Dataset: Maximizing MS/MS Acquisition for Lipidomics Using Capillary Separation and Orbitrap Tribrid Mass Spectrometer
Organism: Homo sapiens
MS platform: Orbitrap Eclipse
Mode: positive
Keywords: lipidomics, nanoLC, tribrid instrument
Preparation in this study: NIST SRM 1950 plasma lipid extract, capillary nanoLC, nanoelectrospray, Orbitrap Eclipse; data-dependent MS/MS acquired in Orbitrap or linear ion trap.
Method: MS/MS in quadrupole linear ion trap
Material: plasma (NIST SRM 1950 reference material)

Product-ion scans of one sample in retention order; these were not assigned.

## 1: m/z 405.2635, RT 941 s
# MZ;Int.
56.9811;4
109.0260;2
113.0970;5
113.9820;3
123.0840;3
149.0730;5
150.0730;5
259.0701;4
299.1050;5
315.1390;100
343.2100;3
370.8890;4
371.2620;70

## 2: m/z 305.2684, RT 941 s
# MZ;Int.
56.9901;50
69.0710;42
71.0381;53
81.0180;58
85.0961;42
89.0411;55
95.0990;77
107.1260;39
111.1050;52
121.1100;56
135.0980;72
147.1560;35
164.0020;67
165.0740;42
189.1210;41
207.0400;100
259.2581;90
287.1910;78

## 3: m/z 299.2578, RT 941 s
# MZ;Int.
57.0111;49
68.9700;26
71.0610;27
81.1110;41
83.0230;24
84.0660;17
86.1121;100
102.0780;25
110.9880;16
123.0630;55
136.1510;24
149.0971;15
201.9860;20
216.0950;24
254.1510;15
282.0390;35
283.2070;19
283.9111;15

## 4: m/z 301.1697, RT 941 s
# MZ;Int.
54.9350;8
56.9980;13
81.0791;8
85.0710;9
99.0610;100
102.1190;32
109.0581;9
123.1121;13
180.0810;19
181.0400;56
181.9881;21
194.1410;12
194.8100;8
195.1520;28
196.0981;30
202.1440;13
213.1420;13
284.2931;10

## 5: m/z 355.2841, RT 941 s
# MZ;Int.
56.9851;14
70.9880;5
73.0141;62
81.0600;5
85.0250;6
87.0990;5
91.0471;58
95.1021;8
109.0740;6
123.1090;9
133.0500;6
165.1430;6
249.1060;8
267.1620;7
268.9920;19
277.2040;6
285.0090;100
299.3100;9

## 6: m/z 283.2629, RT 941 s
# MZ;Int.
54.9030;18
55.9820;4
57.0140;16
58.0520;4
66.9361;4
69.0011;8
71.0280;6
81.0730;8
87.9980;56
89.0340;21
97.1170;5
109.1010;6
111.0170;5
123.1391;4
142.0450;89
143.0880;100
145.0330;5
266.2300;5

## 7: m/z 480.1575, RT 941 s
# MZ;Int.
72.8750;5
86.0230;12
104.1380;100
149.1050;9
167.0660;11
184.1561;11
223.0500;74
224.9241;11
281.0950;10
285.0530;5
296.9550;13
297.2841;7
299.1430;48
339.3250;12
355.0440;24
371.0880;6
420.3760;13
421.2171;8

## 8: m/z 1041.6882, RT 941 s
# MZ;Int.
86.0880;13
104.1081;32
146.8611;11
184.0950;100
185.0941;19
459.2440;27
460.2421;9
478.2610;10
496.3040;10
497.2520;20
498.3690;12
518.4270;21
519.4590;17
530.4790;8
547.3431;24
548.3940;15
896.9240;10
937.4620;8

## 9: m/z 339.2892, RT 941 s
# MZ;Int.
56.9500;59
69.0400;40
70.9870;33
81.1091;38
83.0940;46
85.0760;22
100.0730;19
109.0530;25
111.1501;20
119.1131;21
121.1020;41
123.1541;19
164.0990;34
177.0341;31
227.1371;22
283.1810;31
284.1580;100
322.2701;24

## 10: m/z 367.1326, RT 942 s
# MZ;Int.
85.1070;3
101.0630;6
197.0260;93
198.0650;100
306.2780;3

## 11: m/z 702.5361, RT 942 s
# MZ;Int.
71.0760;34
85.0681;21
86.9010;14
89.0080;100
97.0791;5
117.0590;12
130.9530;11
133.0220;88
146.8701;5
175.1680;8
177.0871;36
184.0770;30
221.0190;5
415.0670;5
459.2660;12
503.2730;10
518.3260;7
702.5291;26

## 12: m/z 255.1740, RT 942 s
# MZ;Int.
54.9340;29
56.9460;74
68.9960;55
71.0631;42
81.0380;26
83.0370;37
95.0561;42
97.0640;26
108.9980;28
111.1370;20
157.0710;20
159.0410;20
173.0470;27
185.1080;26
195.1071;26
199.0841;100
213.1790;28
237.0430;37

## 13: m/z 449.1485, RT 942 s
# MZ;Int.
56.9050;3
83.0500;3
133.0500;2
337.0891;64
369.2861;2
393.1681;100

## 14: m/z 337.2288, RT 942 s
# MZ;Int.
57.0290;9
68.9510;6
80.9840;9
83.0210;9
84.0460;6
85.0620;5
94.9700;6
101.0530;14
111.0601;6
123.0720;9
143.1091;6
201.9321;12
224.9440;9
226.0680;11
281.2130;26
282.1801;100
282.7130;9
303.3070;6

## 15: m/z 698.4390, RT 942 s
# MZ;Int.
86.0491;3
123.0131;2
148.9711;2
167.0320;4
184.0621;100
185.0860;18
221.0641;6
222.0370;4
225.0271;7
226.0830;4
239.1180;12
240.1390;4
295.0400;6
296.1811;2
299.0601;7
300.1511;4
369.1581;3
370.1920;3

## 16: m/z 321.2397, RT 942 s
# MZ;Int.
56.9641;100
71.0270;55
81.0430;40
89.0210;65
95.0740;48
101.0301;45
109.1160;61
123.0610;81
132.9250;40
147.0601;40
149.0060;58
150.9530;39
202.1220;39
260.2020;36
269.1570;76
287.1640;64
304.0210;45
305.1360;73

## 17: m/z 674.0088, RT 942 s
# MZ;Int.
86.0190;20
183.8901;17
198.1021;14
356.0310;15
383.8091;62
399.7720;19
401.1630;15
424.9530;14
426.1020;26
440.8820;25
467.9120;62
472.1390;38
482.9350;24
509.9630;90
524.7330;41
532.5790;18
552.0491;100
616.9710;23

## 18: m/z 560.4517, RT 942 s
# MZ;Int.
71.0630;17
85.0371;26
87.0881;14
89.0250;92
121.0610;29
133.0240;100
147.0220;14
149.1480;8
165.1010;41
177.0640;28
209.1221;24
261.2380;42
305.2640;84
315.2510;9
349.1981;12
359.1841;9
403.2440;51
543.4410;45

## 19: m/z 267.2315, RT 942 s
# MZ;Int.
56.9421;100
67.0420;23
68.9990;40
71.0380;39
80.9460;34
83.0411;31
85.0210;21
95.1200;61
96.9920;33
98.9900;37
109.0810;52
119.1050;28
121.1480;21
133.1091;23
149.0390;25
151.0490;32
155.0660;23
249.1301;35

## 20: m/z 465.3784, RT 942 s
# MZ;Int.
56.9760;39
70.9960;60
72.9760;12
85.0561;33
89.0841;100
133.0840;76
177.1110;21
223.1650;13
225.0590;22
283.1340;23
299.0220;17
301.0521;21
357.1020;12
362.0050;30
365.3090;14
405.2770;19
431.9400;11
447.4260;15

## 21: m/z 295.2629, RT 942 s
# MZ;Int.
57.0050;13
69.0370;4
73.0470;20
81.0831;5
83.0380;5
90.9861;22
95.0871;5
97.0120;3
109.1090;4
123.0701;5
133.0621;3
137.0700;3
221.0961;4
225.0800;100
227.0780;16
238.9971;4
249.0761;3
277.1680;4

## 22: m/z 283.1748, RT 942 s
# MZ;Int.
54.9061;11
56.9961;4
69.0510;3
71.0760;2
81.1090;2
83.0861;3
85.0801;2
88.0660;37
95.0290;3
109.0770;2
121.1371;2
142.1001;100

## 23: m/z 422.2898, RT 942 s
# MZ;Int.
56.9180;27
57.9721;7
69.0000;6
71.0750;31
85.0500;23
88.9851;21
95.0980;8
109.1250;16
113.1180;100
123.1101;6
127.0490;26
133.1431;12
134.1090;7
148.9450;59
171.1140;7
202.0850;7
229.2000;48
404.2980;8

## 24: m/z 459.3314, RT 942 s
# MZ;Int.
95.0970;16
109.0190;18
123.1420;18
146.9151;69
149.0260;40
151.0111;19
159.0231;55
160.0280;40
166.9880;21
224.9410;20
225.9970;18
226.9570;16
301.1220;19
313.2480;27
315.2621;81
382.2640;16
383.3350;100
443.3120;27

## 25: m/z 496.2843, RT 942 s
# MZ;Int.
183.0940;17
183.7810;100
258.1031;8
313.3150;17
419.3010;2
478.3780;23

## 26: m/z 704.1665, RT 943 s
# MZ;Int.
81.0250;10
91.0270;5
98.0731;5
107.0360;4
119.0690;5
135.1411;4
147.0730;20
164.1040;22
165.1750;11
180.0420;5
182.1530;100
184.0460;16
190.1691;18
191.0611;31
196.2010;3
208.1120;88
222.1940;3
226.1060;57

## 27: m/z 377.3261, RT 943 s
# MZ;Int.
56.9731;90
71.0471;100
83.0701;13
85.0410;74
86.9500;10
89.0551;99
95.0470;9
109.0390;11
123.0700;15
133.0520;50
148.9810;26
177.1830;17
195.1430;43
285.2240;9
317.3100;10
321.0840;23
335.1890;90
359.2710;25

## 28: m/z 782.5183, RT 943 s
# MZ;Int.
71.0800;6
86.9840;8
89.0100;8
121.0610;6
125.1201;22
133.1190;10
165.0470;6
168.9660;17
184.0840;99
212.9730;8
216.1110;6
247.2371;13
256.9760;9
291.2971;32
301.0650;12
527.1500;13
653.4470;100
765.5630;26

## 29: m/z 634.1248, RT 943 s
# MZ;Int.
66.9891;11
89.0660;12
95.0421;100
113.1150;19
121.0360;7
132.9881;24
156.0441;64
165.0900;9
173.9621;14
184.0611;38
291.3051;19
335.2521;6
440.9611;8
509.9200;12
518.2051;7
551.9410;10
602.1980;11
616.0530;6

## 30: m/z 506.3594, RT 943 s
# MZ;Int.
86.0240;4
104.1431;100
183.9990;11
365.2740;4

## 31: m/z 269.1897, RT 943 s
# MZ;Int.
54.9720;43
56.9701;26
68.9891;23
71.0171;14
81.1100;19
83.0311;17
85.0130;10
95.1141;15
97.0210;13
99.0301;100
109.1141;16
111.1120;11
121.0660;10
123.1570;12
209.0930;14
213.0460;18
227.0460;8
251.1171;10

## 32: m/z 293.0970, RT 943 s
# MZ;Int.
56.9921;10
59.0140;5
71.0840;8
81.0160;11
82.9810;7
85.0240;5
101.0070;37
109.1031;11
123.0120;100
137.0210;6
149.0590;24
193.1220;5
197.1190;12
202.2130;6
233.0611;6
247.2301;6
257.2800;11
275.1290;11

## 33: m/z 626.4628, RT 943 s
# MZ;Int.
81.0940;3
123.1451;21
167.0131;5
221.0780;6
223.1420;6
225.0090;6
226.9970;6
239.0141;12
240.2280;3
241.1060;7
295.0880;5
297.0150;3
301.0120;4
326.2370;6
366.3361;27
426.4360;100
452.5240;5
454.3361;8

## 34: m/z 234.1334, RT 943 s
# MZ;Int.
55.0011;21
57.0441;22
69.0731;7
71.0361;12
83.0920;20
89.0400;11
99.0541;9
101.0920;20
110.9800;53
128.9641;8
146.9840;14
154.9850;100
173.0290;98
178.0530;7
188.1681;13
198.9860;15
205.0011;7
217.1210;88

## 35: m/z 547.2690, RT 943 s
# MZ;Int.
86.1040;7
104.1090;73
105.1350;18
119.0950;8
133.1300;3
183.9921;100
184.9910;25
258.1510;2
529.3940;21

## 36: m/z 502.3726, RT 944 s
# MZ;Int.
88.1081;35
89.0950;99
121.0750;59
132.9740;100
148.9890;26
164.9750;56
165.9850;27
209.0570;27
248.2190;25
291.2501;31
292.2541;41
299.1200;41
359.2340;54
360.1460;37
362.3141;27
444.2371;33
485.2980;45
486.3480;43

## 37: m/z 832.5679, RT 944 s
# MZ;Int.
72.9510;10
100.9391;11
113.0241;10
166.9310;17
183.9801;22
221.0930;26
238.8710;12
239.2130;16
284.9300;36
285.3430;12
298.9990;57
341.0470;10
344.8021;20
355.0700;100
358.8830;23
459.3730;13
518.3071;22
814.5300;21

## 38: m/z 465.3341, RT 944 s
# MZ;Int.
56.9431;26
71.0711;46
85.0780;35
87.0820;28
88.9951;58
104.0930;88
133.0661;37
149.0170;22
181.0710;25
184.0260;84
223.9600;21
224.8540;17
240.0040;32
301.1391;21
302.2210;22
325.2780;100
393.1341;33
406.3530;30

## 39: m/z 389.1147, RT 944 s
# MZ;Int.
56.9501;43
81.1091;49
111.1090;42
123.0880;100
129.0580;48
143.0320;55
147.0850;54
149.0310;57
184.1001;45
202.1430;79
216.1361;55
222.9600;63
227.0880;33
277.1000;34
298.8290;36
333.1520;59
371.1260;41
372.2500;38

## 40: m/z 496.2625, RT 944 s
# MZ;Int.
87.9570;8
126.0370;4
183.8640;100
258.1421;6
313.3150;13
478.3640;23

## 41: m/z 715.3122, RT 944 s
# MZ;Int.
159.0630;53
174.1110;54
383.8750;5
425.8661;4
433.1640;42
448.1031;27
449.0961;4
509.8240;5
523.2060;11
551.1401;5
565.2510;4
566.2170;4
579.2540;40
607.2650;62
622.3650;77
635.3370;100
642.2081;5
698.2060;7

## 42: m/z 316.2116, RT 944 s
# MZ;Int.
56.9530;18
80.9820;14
83.0370;14
95.1320;10
97.1300;15
102.1070;33
111.1220;10
123.0440;20
139.1290;10
140.1740;11
159.0210;17
176.0400;27
184.2021;8
203.2390;11
216.0880;100
260.0260;10
263.1650;8
299.2780;9

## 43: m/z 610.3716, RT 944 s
# MZ;Int.
73.0380;2
86.0900;3
184.0480;100
221.0470;4
239.0600;4
284.9660;5
299.0780;5
355.0981;24

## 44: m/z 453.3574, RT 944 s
# MZ;Int.
56.9781;18
67.0010;32
68.9631;22
71.0411;22
80.9950;17
83.0521;17
84.9990;58
85.9891;12
97.0400;13
109.1281;100
123.0160;15
137.0860;11
155.0830;19
173.1050;21
210.1541;12
225.2711;16
417.2820;10
435.2350;20

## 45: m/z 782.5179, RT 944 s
# MZ;Int.
86.0950;10
121.1630;9
125.0480;20
133.0781;10
165.0321;11
169.0480;21
183.9820;100
184.9871;9
247.1321;11
291.2141;26
292.2370;13
301.1370;10
439.2180;9
527.3210;10
528.2270;10
653.3340;22
654.4510;69
766.5060;23

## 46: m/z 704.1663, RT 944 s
# MZ;Int.
89.9941;11
98.0480;10
133.0410;13
147.0860;14
163.9490;15
165.0491;34
182.1310;77
183.0810;88
184.0571;20
190.1061;23
191.0191;27
192.1101;15
197.0990;10
208.0990;100
209.1300;84
226.1001;50
227.1080;64
228.2161;11

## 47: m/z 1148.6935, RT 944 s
# MZ;Int.
103.9820;9
110.9811;42
201.1301;100
255.0741;46
273.2280;28
293.1620;9
313.1160;39
401.1250;43
455.4640;9
461.2331;10
473.1200;44
492.8271;13
514.4610;23
519.0450;9
601.2520;13
641.2811;10
694.3280;9
783.5760;11

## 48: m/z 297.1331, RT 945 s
# MZ;Int.
54.9091;27
68.9671;28
71.0630;18
73.0451;27
81.0461;27
83.0340;27
91.0441;24
95.0660;23
97.0950;20
109.0940;17
133.0370;34
225.0940;34
227.0430;68
241.1290;19
266.9150;16
279.3330;15
281.0580;72
283.0001;100

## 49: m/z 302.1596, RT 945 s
# MZ;Int.
54.9631;9
57.0011;8
81.0280;6
85.0661;5
99.0540;100
102.1080;23
109.1430;6
123.0490;12
141.0060;6
180.1061;8
180.9861;31
182.0510;9
194.0681;7
195.0591;25
196.1180;16
202.0961;8
213.1800;14
284.2470;5

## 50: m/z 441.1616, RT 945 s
# MZ;Int.
56.9631;12
69.0631;13
71.0370;7
81.0790;12
83.1131;14
97.1080;16
99.0630;25
109.0790;14
111.1111;7
117.0480;8
121.0750;13
135.0850;11
149.0800;8
158.9901;84
247.1700;12
265.2510;33
352.0620;7
381.3170;100

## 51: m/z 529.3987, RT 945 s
# MZ;Int.
86.0871;4
104.0910;21
184.1021;100
511.4280;6

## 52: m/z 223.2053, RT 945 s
# MZ;Int.
54.9751;33
56.9800;22
68.9990;54
73.0211;17
81.0650;13
83.0810;27
93.0490;19
95.0620;15
97.0600;26
107.0721;20
109.1020;14
111.1400;16
121.1180;14
125.0841;55
148.9890;100
153.0720;23
167.0441;9
208.9370;12

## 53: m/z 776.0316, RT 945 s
# MZ;Int.
384.9500;21
399.8290;15
426.8201;33
467.9330;11
468.8410;42
469.2830;12
483.8450;26
495.8150;10
510.9190;100
514.7531;16
515.0541;22
526.8960;16
542.9020;45
567.5400;12
578.9031;37
591.9770;11
606.0991;27
716.0840;30

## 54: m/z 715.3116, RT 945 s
# MZ;Int.
89.0910;46
133.0641;60
159.1010;29
174.1920;36
184.0200;84
356.7380;44
384.7940;47
399.7360;27
426.9370;72
468.8740;100
510.7680;61
514.8460;26
542.7341;25
543.0570;31
578.9700;25
606.0050;30
623.3461;61
636.3041;45

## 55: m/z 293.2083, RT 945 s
# MZ;Int.
56.9590;14
69.0480;7
71.1041;8
80.9851;11
95.0141;15
101.0800;39
107.1300;9
109.1300;14
123.0220;100
135.1371;10
147.1520;6
149.0670;16
151.1610;7
193.0420;8
197.1490;13
237.1261;9
257.1810;12
275.1591;12

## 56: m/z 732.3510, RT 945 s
# MZ;Int.
81.0430;3
83.1140;4
89.0180;4
119.1000;54
123.0720;4
124.0650;8
133.0030;4
135.1690;5
136.0730;100
175.0300;3
184.0470;47
208.1920;3
210.1711;12
218.0621;10
236.2031;14
254.2050;7
515.2380;3
714.7250;3

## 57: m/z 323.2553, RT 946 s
# MZ;Int.
56.9810;80
66.9840;50
69.0160;64
71.0240;48
81.0600;69
95.0390;89
97.0900;42
98.9680;69
111.0860;43
121.0001;50
123.0451;100
135.1500;27
137.0211;46
148.9780;48
249.1380;32
266.8410;40
267.1750;30
305.2620;99

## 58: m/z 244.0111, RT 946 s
# MZ;Int.
54.9621;81
57.0150;7
72.9891;22
83.0180;100
84.9870;11
109.1270;6
111.8850;8
132.0240;7
141.1031;6
144.0221;7
157.8950;10
160.0160;42
170.0851;5
180.1100;9
187.9290;7
202.0601;5
216.0730;17
226.1520;11

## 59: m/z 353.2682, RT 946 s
# MZ;Int.
56.9901;27
71.0271;16
81.0610;30
85.0251;13
95.0281;45
97.0120;14
109.0240;26
121.1080;48
123.0910;20
135.1400;21
149.1140;16
165.0270;28
241.0370;30
261.1790;23
293.1340;17
297.1731;100
335.2831;38
336.2380;15

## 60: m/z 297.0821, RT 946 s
# MZ;Int.
56.9870;71
69.0970;21
81.0410;45
88.1170;50
90.9900;40
94.9820;37
96.9921;24
121.1071;29
123.0740;37
133.0371;26
134.1180;34
226.0180;37
227.0950;28
228.0650;48
280.1120;36
281.9901;100
283.8050;83
284.1330;77

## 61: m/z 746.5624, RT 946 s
# MZ;Int.
73.0000;3
87.0851;11
89.1021;100
131.0951;6
133.0571;84
175.0341;3
177.1150;24
184.0020;16
221.1091;5
283.1880;3
309.1180;4
547.3041;16

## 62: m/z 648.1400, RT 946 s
# MZ;Int.
66.9630;5
69.0241;2
71.0590;3
86.0560;2
89.0450;3
109.0601;98
111.0780;2
123.1361;3
127.1001;46
133.0011;4
144.1510;22
152.1531;2
170.1051;100
184.0470;60
188.1000;2
201.1130;7
328.1741;2
428.7260;3

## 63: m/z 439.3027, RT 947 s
# MZ;Int.
57.0181;12
68.9400;8
81.0601;12
83.0340;11
95.0930;13
99.1081;42
109.0331;10
111.0960;6
121.0760;12
123.0890;7
135.1410;8
149.0680;6
159.0300;63
247.2830;9
265.1780;21
341.3210;10
352.0620;13
381.2981;100

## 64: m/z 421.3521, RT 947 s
# MZ;Int.
57.0010;72
69.0311;8
71.0620;81
83.0341;9
85.0510;48
89.0851;100
97.1071;7
111.1481;7
133.0771;88
149.0250;9
151.0550;12
171.1360;16
172.0160;11
177.0511;16
195.0470;7
239.1430;30
340.1771;10
403.2970;13

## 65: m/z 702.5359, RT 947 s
# MZ;Int.
86.0820;5
87.0950;7
89.0150;100
90.0220;23
133.0341;75
134.0890;27
135.0600;13
175.0000;5
177.1760;18
178.0770;10
182.1540;5
184.0630;48
185.0070;4
207.9780;7
503.3801;7
504.4830;8
505.3120;16
505.7450;5

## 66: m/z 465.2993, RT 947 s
# MZ;Int.
56.9771;47
71.0540;44
85.0741;34
88.9661;100
97.0320;13
133.0690;70
177.1060;18
223.0690;31
225.0621;37
227.0500;12
283.2740;15
299.2330;14
300.9230;43
357.0530;16
361.1670;14
362.0470;17
405.2600;55
447.1641;19

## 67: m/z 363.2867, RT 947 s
# MZ;Int.
57.0111;40
67.0221;8
71.0711;11
81.0711;16
85.0851;13
89.1101;34
95.0370;12
109.0700;9
123.1210;19
133.0441;16
143.0460;15
149.0240;47
195.1760;11
202.0921;22
216.1490;9
251.0930;100
285.1030;12
307.0511;19

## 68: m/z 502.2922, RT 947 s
# MZ;Int.
56.9490;17
71.0370;30
85.0311;23
86.0320;17
89.0650;100
119.1011;17
121.0421;43
133.0231;95
165.0700;72
177.0850;25
209.1810;28
247.1390;31
291.2390;74
335.3030;18
359.1591;94
361.2950;48
443.2220;26
485.2820;35

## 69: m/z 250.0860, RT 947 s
# MZ;Int.
57.0020;8
58.9541;3
78.9951;4
81.1051;6
95.0441;3
99.0320;4
101.1011;5
104.9570;38
118.1341;3
138.0581;3
160.0991;3
177.0971;3
194.0631;5
203.0060;7
204.0941;45
206.0220;4
222.0701;8
232.0701;100

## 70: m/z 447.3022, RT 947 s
# MZ;Int.
56.9371;16
73.0550;17
85.0711;19
91.0100;15
99.0141;15
119.1610;7
133.0291;12
148.9480;100
164.9850;42
167.0311;23
335.1400;34
343.0930;14
358.9880;20
359.9881;8
361.0381;62
390.2680;9
391.2240;68
429.3281;10

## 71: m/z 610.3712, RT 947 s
# MZ;Int.
73.0550;5
86.1000;5
184.0531;100
185.1190;23
221.2651;4
238.9920;6
262.8990;4
268.0220;11
286.0600;4
299.0190;5
300.0061;5
322.0920;10
355.1250;14
356.0240;33
492.3670;5
551.2651;9
551.6100;4
593.2711;4

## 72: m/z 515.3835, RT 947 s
# MZ;Int.
56.9230;5
72.0891;8
81.1091;6
86.0210;6
88.0810;8
89.0100;7
94.9960;4
100.0710;8
102.0591;4
120.9760;5
133.1520;6
184.0921;100
221.0130;4
332.3611;4
415.2860;8
430.8270;4
444.3820;5
497.3281;30

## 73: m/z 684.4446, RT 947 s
# MZ;Int.
72.9960;8
133.1180;7
166.9400;5
184.0630;100
185.1320;17
222.1711;8
225.1820;5
239.1970;5
341.0340;5
354.9460;9
355.9420;8
358.8850;9
359.2340;7
359.9601;18
429.1260;7
430.1151;15
570.6550;21
651.5060;13

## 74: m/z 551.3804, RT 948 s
# MZ;Int.
146.9541;49
346.3741;38
368.3590;4
492.3490;100
